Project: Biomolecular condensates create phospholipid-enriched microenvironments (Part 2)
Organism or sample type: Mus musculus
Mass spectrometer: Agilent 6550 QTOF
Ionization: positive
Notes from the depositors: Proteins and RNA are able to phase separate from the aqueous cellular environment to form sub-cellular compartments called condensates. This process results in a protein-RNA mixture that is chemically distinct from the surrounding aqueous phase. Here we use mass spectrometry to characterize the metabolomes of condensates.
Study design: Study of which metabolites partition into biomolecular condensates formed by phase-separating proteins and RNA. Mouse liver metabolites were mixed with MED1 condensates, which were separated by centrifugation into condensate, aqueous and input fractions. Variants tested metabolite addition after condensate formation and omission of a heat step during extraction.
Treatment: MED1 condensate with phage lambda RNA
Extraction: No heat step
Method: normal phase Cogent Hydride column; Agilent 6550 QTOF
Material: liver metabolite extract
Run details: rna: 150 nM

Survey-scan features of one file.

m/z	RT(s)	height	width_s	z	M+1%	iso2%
382.4	47	8.2e3	8	-	-	-
284.3	47	7.5e3	6	-	-	-
901.2	48	3.2e4	19	-	-	-
360.3	48	3.1e4	6	-	-	-
270.2	48	2.5e4	8	-	-	-
930.2	48	1.7e4	17	-	-	-
444.3	48	1.4e4	31	-	-	-
221.2	48	1.0e4	11	-	-	-
226.2	48	9.3e3	14	-	-	-
132.1	49	3.2e4	41	-	-	-
256.2	49	2.2e4	35	-	-	-
298.2	49	1.7e4	17	-	-	-
256.2	49	1.6e4	23	-	-	-
228.2	49	1.5e4	32	-	-	-
269.2	49	1.5e4	18	-	-	-
151.1	49	1.4e4	42	-	-	-
334.2	49	1.2e4	21	-	-	-
440.4	49	1.1e4	28	-	-	-
114.1	49	1.0e4	18	-	-	-
286.2	50	3.1e4	11	-	-	-
416.3	50	2.2e4	20	-	-	-
216.1	50	2.2e4	42	-	-	-
200.1	50	2.0e4	41	-	-	-
414.4	50	2.0e4	12	-	-	-
151.1	50	1.3e4	24	-	-	-
133.1	50	1.3e4	42	-	-	-
348.2	50	1.2e4	16	-	-	-
376.3	50	1.1e4	21	-	-	-
481.5	50	1.0e4	23	-	-	-
331.2	50	9.2e3	25	-	-	-
332.2	51	3.0e4	7	1	31	-
386.3	51	2.9e4	21	1	33	-
300.2	51	1.7e4	20	-	-	-
652.0	51	1.6e4	4	-	-	-
245.2	51	1.4e4	26	-	-	-
323.2	51	1.4e4	39	-	-	-
169.1	51	1.3e4	44	-	-	-
207.1	51	1.2e4	18	-	-	-
351.3	52	1.2e4	49	-	-	-
454.4	52	1.1e4	23	-	-	-
135.1	52	1.1e4	23	-	-	-
345.3	52	8.9e3	21	-	-	-
247.1	53	2.7e4	34	-	-	-
674.3	53	2.5e4	10	1	45	-
395.3	53	2.1e4	25	-	-	-
689.2	53	1.8e4	7	-	-	-
423.4	53	1.4e4	43	-	-	-
376.3	53	1.4e4	12	-	-	-
364.3	53	1.1e4	6	-	-	-
375.3	53	1.1e4	22	-	-	-
509.5	53	9.8e3	30	-	-	-
251.2	54	2.5e4	6	-	-	-
356.3	54	1.7e4	43	-	-	-
413.4	54	1.7e4	8	-	-	-
408.4	54	1.6e4	42	-	-	-
675.2	54	1.6e4	8	-	-	-
336.3	54	1.5e4	10	-	-	-
365.3	54	1.2e4	28	-	-	-
350.3	54	1.2e4	25	-	-	-
368.3	54	1.1e4	28	-	-	-
470.4	54	1.0e4	30	-	-	-
330.2	54	1.0e4	33	-	-	-
703.2	54	9.2e3	5	-	-	-
401.3	54	8.7e3	20	-	-	-
381.3	55	3.0e4	43	-	-	-
397.3	55	2.6e4	43	-	-	-
329.2	55	2.4e4	27	-	-	-
380.3	55	2.2e4	11	-	-	-
460.3	55	1.9e4	8	-	-	-
632.2	55	1.8e4	8	-	-	-
357.3	55	1.8e4	46	-	-	-
354.2	55	1.8e4	42	-	-	-
453.4	55	1.8e4	41	-	-	-
267.2	55	1.5e4	44	-	-	-
326.3	55	1.5e4	43	-	-	-
100.1	55	1.3e4	26	-	-	-
349.2	55	1.2e4	8	-	-	-
251.2	55	1.2e4	32	-	-	-
695.4	55	1.2e4	7	-	-	-
109.1	55	1.2e4	41	-	-	-
468.4	55	1.1e4	39	-	-	-
347.3	55	9.8e3	22	-	-	-
523.5	55	9.7e3	26	-	-	-
479.5	55	9.2e3	6	-	-	-
424.4	56	3.3e4	9	-	-	-
270.2	56	2.5e4	9	-	-	-
399.3	56	2.1e4	18	-	-	-
430.4	56	2.1e4	43	-	-	-
428.4	56	1.9e4	12	-	-	-
242.2	56	1.6e4	40	-	-	-
335.2	56	1.6e4	9	-	-	-
362.3	56	1.5e4	24	-	-	-
151.1	56	1.5e4	9	-	-	-
340.3	56	1.5e4	43	-	-	-
209.1	56	1.4e4	43	-	-	-
373.3	56	1.2e4	23	-	-	-
497.4	56	1.1e4	5	-	-	-
277.2	56	1.0e4	36	-	-	-
193.2	56	9.3e3	32	-	-	-
161.1	56	8.3e3	8	-	-	-
